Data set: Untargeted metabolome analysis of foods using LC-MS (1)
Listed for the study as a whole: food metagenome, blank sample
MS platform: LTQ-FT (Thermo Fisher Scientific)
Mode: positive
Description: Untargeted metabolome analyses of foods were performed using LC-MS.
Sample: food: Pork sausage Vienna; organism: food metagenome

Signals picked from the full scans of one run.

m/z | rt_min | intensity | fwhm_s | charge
1124.114 | 69.28 | 1.0e4 | 21 | -
255.101 | 69.35 | 1.5e4 | 17 | -
517.715 | 69.35 | 1.4e4 | 24 | -
391.249 | 69.35 | 4.2e3 | 72 | -
195.101 | 69.41 | 8.4e4 | 26 | 1
335.045 | 69.41 | 1.9e4 | 12 | -
180.078 | 69.41 | 1.1e4 | 22 | -
855.512 | 69.41 | 9.8e3 | 19 | -
640.296 | 69.41 | 5.7e3 | 24 | -
696.272 | 69.41 | 5.6e3 | 17 | -
962.235 | 69.45 | 1.6e4 | 70 | -
655.258 | 69.45 | 1.2e4 | 47 | -
191.070 | 69.45 | 1.0e4 | 24 | -
269.128 | 69.45 | 7.2e3 | 26 | -
601.249 | 69.45 | 7.2e3 | 28 | -
496.375 | 69.48 | 3.1e4 | 215 | -
714.391 | 69.48 | 2.5e4 | 66 | 1
399.143 | 69.48 | 9.7e3 | 13 | -
563.831 | 69.48 | 7.4e3 | 57 | -
283.262 | 69.48 | 6.3e3 | 74 | -
324.155 | 69.48 | 5.3e3 | 26 | -
618.360 | 69.53 | 4.0e4 | 134 | 1
959.663 | 69.53 | 1.2e4 | 20 | -
466.221 | 69.53 | 1.1e4 | 13 | -
701.251 | 69.53 | 8.5e3 | 24 | -
550.391 | 69.53 | 6.2e3 | 25 | -
357.131 | 69.53 | 4.5e3 | 14 | -
599.248 | 69.57 | 4.5e4 | 28 | 1
318.170 | 69.57 | 2.0e4 | 22 | -
673.219 | 69.57 | 1.0e4 | 65 | -
486.298 | 69.57 | 7.3e3 | 46 | -
613.687 | 69.57 | 5.7e3 | 39 | -
302.138 | 69.64 | 1.9e4 | 25 | -
489.342 | 69.64 | 1.8e4 | 24 | -
562.072 | 69.64 | 1.2e4 | 50 | -
405.189 | 69.64 | 6.5e3 | 57 | -
440.270 | 69.64 | 5.8e3 | 29 | -
235.170 | 69.69 | 5.8e3 | 23 | -
645.292 | 69.76 | 1.6e4 | 17 | -
855.527 | 69.76 | 7.6e3 | 60 | -
839.161 | 69.76 | 6.6e3 | 21 | -
586.336 | 69.76 | 4.9e3 | 19 | -
213.123 | 69.82 | 1.7e4 | 19 | -
604.348 | 69.82 | 8.2e3 | 44 | -
655.250 | 69.82 | 7.1e3 | 23 | -
500.208 | 69.82 | 4.9e3 | 15 | -
288.159 | 69.88 | 2.7e4 | 22 | -
647.268 | 69.88 | 9.2e3 | 15 | -
1124.102 | 69.88 | 8.0e3 | 22 | -
401.218 | 69.92 | 1.5e4 | 24 | -
956.546 | 69.92 | 6.8e3 | 35 | -
614.263 | 69.92 | 6.4e3 | 24 | -
389.159 | 69.96 | 1.7e4 | 18 | -
355.229 | 69.96 | 1.1e4 | 407 | -
426.287 | 69.96 | 1.0e4 | 108 | -
624.315 | 69.96 | 6.5e3 | 37 | -
343.212 | 69.96 | 3.5e3 | 25 | -
854.527 | 70.01 | 1.2e4 | 18 | -
422.256 | 70.01 | 6.8e3 | 42 | -
418.185 | 70.06 | 2.1e4 | 23 | -
401.159 | 70.06 | 7.9e3 | 18 | -
615.272 | 70.06 | 7.1e3 | 17 | -
266.233 | 70.06 | 3.5e3 | 12 | -
956.298 | 70.12 | 7.8e3 | 78 | -
387.222 | 70.12 | 3.4e3 | 23 | -
360.237 | 70.16 | 6.7e3 | 57 | -
900.615 | 70.22 | 6.2e4 | 25 | 1
646.523 | 70.22 | 1.1e4 | 22 | -
722.520 | 70.22 | 1.0e4 | 22 | -
304.154 | 70.22 | 8.0e3 | 18 | -
392.285 | 70.22 | 7.7e3 | 46 | -
956.060 | 70.22 | 6.6e3 | 58 | -
701.262 | 70.22 | 5.8e3 | 35 | -
282.279 | 70.30 | 2.9e4 | 25 | -
690.528 | 70.30 | 2.9e4 | 29 | -
672.519 | 70.30 | 1.2e4 | 22 | -
660.504 | 70.30 | 1.0e4 | 19 | -
287.221 | 70.30 | 6.8e3 | 61 | -
714.253 | 70.37 | 6.0e3 | 15 | -
343.209 | 70.37 | 4.6e3 | 17 | -
341.252 | 70.44 | 2.9e4 | 40 | -
785.304 | 70.44 | 1.8e4 | 14 | -
472.320 | 70.44 | 8.3e3 | 46 | -
229.179 | 70.48 | 6.7e3 | 25 | -
228.195 | 70.53 | 9.0e4 | 34 | 1
396.310 | 70.53 | 2.4e4 | 21 | -
464.336 | 70.53 | 2.0e4 | 17 | -
1049.071 | 70.53 | 1.0e4 | 65 | -
518.835 | 70.53 | 6.5e3 | 28 | -
550.318 | 70.59 | 1.6e4 | 14 | -
373.240 | 70.59 | 1.3e4 | 338 | -
359.148 | 70.71 | 7.3e4 | 24 | 1
341.138 | 70.71 | 2.1e4 | 19 | -
183.086 | 70.71 | 2.0e4 | 406 | -
390.266 | 70.78 | 1.4e4 | 82 | -
559.444 | 70.78 | 1.4e4 | 25 | -
586.264 | 70.86 | 8.8e4 | 21 | -
1183.586 | 70.86 | 5.3e4 | 21 | -
605.236 | 70.86 | 3.5e4 | 25 | 1
967.420 | 70.86 | 3.2e4 | 29 | -
